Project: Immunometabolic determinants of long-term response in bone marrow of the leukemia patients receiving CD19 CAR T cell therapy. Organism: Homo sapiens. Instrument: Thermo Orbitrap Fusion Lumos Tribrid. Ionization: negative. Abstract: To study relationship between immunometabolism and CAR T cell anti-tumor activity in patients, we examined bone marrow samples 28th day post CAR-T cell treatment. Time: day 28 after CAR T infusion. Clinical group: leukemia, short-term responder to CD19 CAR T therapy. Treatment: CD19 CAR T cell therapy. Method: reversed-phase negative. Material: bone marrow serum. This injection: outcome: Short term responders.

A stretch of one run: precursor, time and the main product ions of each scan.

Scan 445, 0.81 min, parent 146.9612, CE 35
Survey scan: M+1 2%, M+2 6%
44.9977 = 999
56.9428 = 21
58.9585 = 24
90.9708 = 224
102.9315 = 17
118.9656 = 163

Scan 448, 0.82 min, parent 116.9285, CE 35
73.0290 = 23
99.9252 = 999
100.9253 = 11
116.9279 = 587

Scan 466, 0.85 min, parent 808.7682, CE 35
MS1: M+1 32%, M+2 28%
118.9656 = 15
130.9829 = 23
146.9605 = 178
158.9778 = 68
174.9552 = 999
276.9176 = 18
288.9354 = 121
304.9128 = 877
305.9158 = 10
418.8935 = 46
434.8706 = 226
548.8505 = 43
564.8278 = 67
694.7858 = 14

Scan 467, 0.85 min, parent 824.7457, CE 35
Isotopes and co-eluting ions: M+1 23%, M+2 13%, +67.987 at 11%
118.9657 = 21
130.9829 = 11
146.9604 = 197
158.9777 = 27
174.9552 = 999
248.9233 = 13
276.9174 = 27
288.9352 = 26
304.9128 = 980
434.8705 = 257
564.8279 = 122
694.7858 = 27

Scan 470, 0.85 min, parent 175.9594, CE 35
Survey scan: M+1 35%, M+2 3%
44.9977 = 999
46.0011 = 513
61.9879 = 40
63.9039 = 14
68.9072 = 11
83.8859 = 16
90.9708 = 147
109.9327 = 15
118.9656 = 340
119.9690 = 153
146.9605 = 90
147.9639 = 165

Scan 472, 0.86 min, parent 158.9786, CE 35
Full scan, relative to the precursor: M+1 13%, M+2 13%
44.9977 = 999
58.9984 = 42
68.9953 = 22
70.9984 = 19
74.9933 = 67
86.9933 = 83
102.9881 = 663
130.9829 = 293

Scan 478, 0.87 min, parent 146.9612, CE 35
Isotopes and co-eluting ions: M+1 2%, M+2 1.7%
44.9977 = 999
58.9585 = 12
90.9708 = 233
118.9656 = 177

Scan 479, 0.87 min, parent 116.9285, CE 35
73.0290 = 36
99.9252 = 999
116.9279 = 563

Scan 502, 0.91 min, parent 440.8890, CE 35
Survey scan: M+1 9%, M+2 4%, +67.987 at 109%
118.9656 = 17
146.9604 = 411
174.9552 = 999
304.9127 = 215

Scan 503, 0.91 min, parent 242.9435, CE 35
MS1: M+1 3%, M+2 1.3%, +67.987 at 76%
44.9977 = 745
90.9708 = 57
102.9708 = 22
118.9656 = 663
146.9604 = 999
174.9552 = 415

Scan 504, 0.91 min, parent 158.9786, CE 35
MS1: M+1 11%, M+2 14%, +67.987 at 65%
44.9977 = 999
58.9984 = 54
68.9953 = 31
70.9984 = 29
74.9933 = 43
86.9933 = 101
102.9881 = 633
130.9829 = 303

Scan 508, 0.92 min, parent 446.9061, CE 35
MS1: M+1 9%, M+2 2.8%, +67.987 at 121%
118.9656 = 10
146.9605 = 258
174.9552 = 999
175.9585 = 12
242.9424 = 125

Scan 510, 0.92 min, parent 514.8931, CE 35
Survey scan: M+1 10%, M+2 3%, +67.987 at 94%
146.9605 = 120
158.9778 = 10
174.9552 = 999
242.9424 = 191
310.9299 = 36

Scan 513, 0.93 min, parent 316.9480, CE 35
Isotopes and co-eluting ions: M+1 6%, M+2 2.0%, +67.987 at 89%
112.9850 = 999

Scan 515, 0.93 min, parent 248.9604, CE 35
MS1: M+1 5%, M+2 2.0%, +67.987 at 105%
44.9977 = 999
112.9850 = 415

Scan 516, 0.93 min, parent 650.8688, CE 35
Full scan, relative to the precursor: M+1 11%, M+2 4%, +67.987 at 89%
112.9850 = 27
146.9605 = 81
158.9779 = 22
174.9553 = 999
226.9651 = 13
242.9424 = 351
304.9130 = 15
310.9298 = 116
378.9169 = 72

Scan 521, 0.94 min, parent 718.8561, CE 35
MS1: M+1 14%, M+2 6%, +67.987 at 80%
112.9850 = 42
146.9604 = 74
158.9778 = 31
174.9552 = 999
226.9650 = 17
242.9423 = 402
304.9128 = 28
310.9297 = 172
378.9167 = 151
446.9045 = 27

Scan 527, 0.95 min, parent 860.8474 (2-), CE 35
112.9852 = 999
149.6230 = 10
180.9725 = 191
248.9597 = 767
316.9470 = 581
384.9338 = 327
452.9216 = 505
520.9084 = 370
588.8958 = 209
656.8834 = 79
724.8705 = 50
792.8571 = 47
860.8441 = 41
928.8306 = 25
996.8178 = 17

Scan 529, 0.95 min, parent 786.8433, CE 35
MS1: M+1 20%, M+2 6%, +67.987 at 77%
112.9850 = 61
146.9604 = 72
158.9778 = 38
174.9552 = 999
226.9650 = 23
242.9423 = 412
248.9593 = 17
304.9129 = 27
310.9297 = 168
362.9396 = 12
378.9167 = 237
446.9045 = 61
514.8914 = 18

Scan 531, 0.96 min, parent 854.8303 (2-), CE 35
112.9853 = 67
146.9607 = 38
158.9782 = 42
174.9556 = 999
178.2970 = 39
226.9654 = 47
242.9429 = 663
248.9598 = 44
294.9530 = 21
304.9134 = 47
310.9305 = 335
316.9474 = 27
362.9402 = 21
372.9004 = 13
378.9172 = 346
384.9342 = 15
440.8881 = 18
446.9050 = 313
452.9224 = 14
514.8917 = 277
582.8792 = 165
650.8666 = 43

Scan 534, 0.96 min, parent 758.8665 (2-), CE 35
112.9852 = 999
113.9886 = 22
180.9726 = 161
248.9598 = 662
249.9631 = 33
316.9472 = 482
317.9507 = 25
384.9342 = 265
385.9377 = 17
452.9221 = 221
453.9257 = 20
520.9089 = 195
521.9122 = 19
588.8965 = 174
589.8997 = 20
656.8839 = 122
657.8872 = 14
724.8710 = 96
725.8744 = 13
792.8578 = 58
860.8452 = 29
928.8325 = 12

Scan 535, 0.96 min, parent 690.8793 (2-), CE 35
112.9852 = 999
113.9885 = 16
180.9724 = 160
248.9595 = 595
249.9629 = 21
316.9468 = 451
317.9503 = 18
384.9336 = 261
385.9368 = 10
452.9214 = 225
453.9253 = 11
520.9082 = 190
521.9114 = 11
588.8956 = 154
656.8829 = 82
724.8698 = 48
792.8561 = 17

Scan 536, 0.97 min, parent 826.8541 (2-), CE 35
112.9852 = 999
113.9885 = 20
178.2932 = 16
180.9725 = 168
248.9596 = 725
249.9630 = 27
316.9469 = 528
317.9503 = 24
384.9339 = 304
385.9372 = 17
452.9217 = 257
453.9255 = 18
520.9087 = 200
521.9123 = 17
588.8961 = 183
656.8836 = 148
724.8708 = 136
792.8575 = 133
793.8615 = 18
860.8446 = 97
928.8317 = 51
996.8195 = 24

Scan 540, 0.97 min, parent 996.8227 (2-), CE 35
112.9852 = 999
178.2977 = 28
180.9725 = 198
248.9597 = 874
249.9630 = 13
316.9471 = 702
317.9508 = 14
384.9340 = 383
452.9218 = 412
520.9088 = 406
588.8963 = 463
656.8838 = 238
724.8709 = 144
792.8579 = 100
860.8452 = 97
928.8320 = 96
996.8194 = 100
1064.8060 = 88
1132.7933 = 60
1200.7800 = 40
1268.7659 = 26
1336.7539 = 12

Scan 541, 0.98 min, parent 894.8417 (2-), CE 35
112.9852 = 999
113.9885 = 18
178.2940 = 35
180.9725 = 169
248.9597 = 755
249.9631 = 31
316.9471 = 552
317.9506 = 20
384.9340 = 352
452.9219 = 301
520.9088 = 242
588.8964 = 197
656.8839 = 139
724.8710 = 147
792.8578 = 159
860.8450 = 150
861.8498 = 20
928.8325 = 132
929.8339 = 20
996.8193 = 88
1064.8062 = 46
1132.7930 = 24

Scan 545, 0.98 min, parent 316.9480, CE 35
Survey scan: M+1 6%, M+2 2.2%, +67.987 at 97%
112.9850 = 999

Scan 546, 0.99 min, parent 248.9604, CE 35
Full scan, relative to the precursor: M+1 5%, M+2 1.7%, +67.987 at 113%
44.9978 = 999
112.9850 = 410

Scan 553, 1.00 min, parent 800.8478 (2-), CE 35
112.9852 = 999
113.9886 = 21
180.9725 = 174
248.9596 = 676
249.9630 = 28
316.9470 = 527
317.9505 = 28
384.9338 = 273
385.9372 = 17
452.9217 = 228
453.9254 = 20
520.9085 = 194
588.8958 = 170
604.8702 = 22
656.8832 = 121
672.8568 = 23
724.8702 = 101
740.8441 = 26
792.8570 = 77
808.8318 = 23
860.8439 = 45
928.8306 = 21

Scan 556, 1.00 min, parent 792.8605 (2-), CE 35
112.9853 = 999
178.2955 = 22
180.9726 = 177
248.9597 = 712
249.9633 = 12
316.9471 = 500
384.9340 = 455
452.9218 = 337
520.9086 = 250
588.8960 = 122
656.8835 = 56
724.8703 = 46
792.8570 = 37
860.8443 = 20

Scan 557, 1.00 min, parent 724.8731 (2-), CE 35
112.9852 = 999
178.2920 = 18
178.3021 = 11
180.9725 = 171
248.9597 = 637
316.9470 = 615
384.9338 = 332
452.9217 = 311
520.9085 = 135
588.8960 = 57
656.8837 = 35
724.8709 = 18
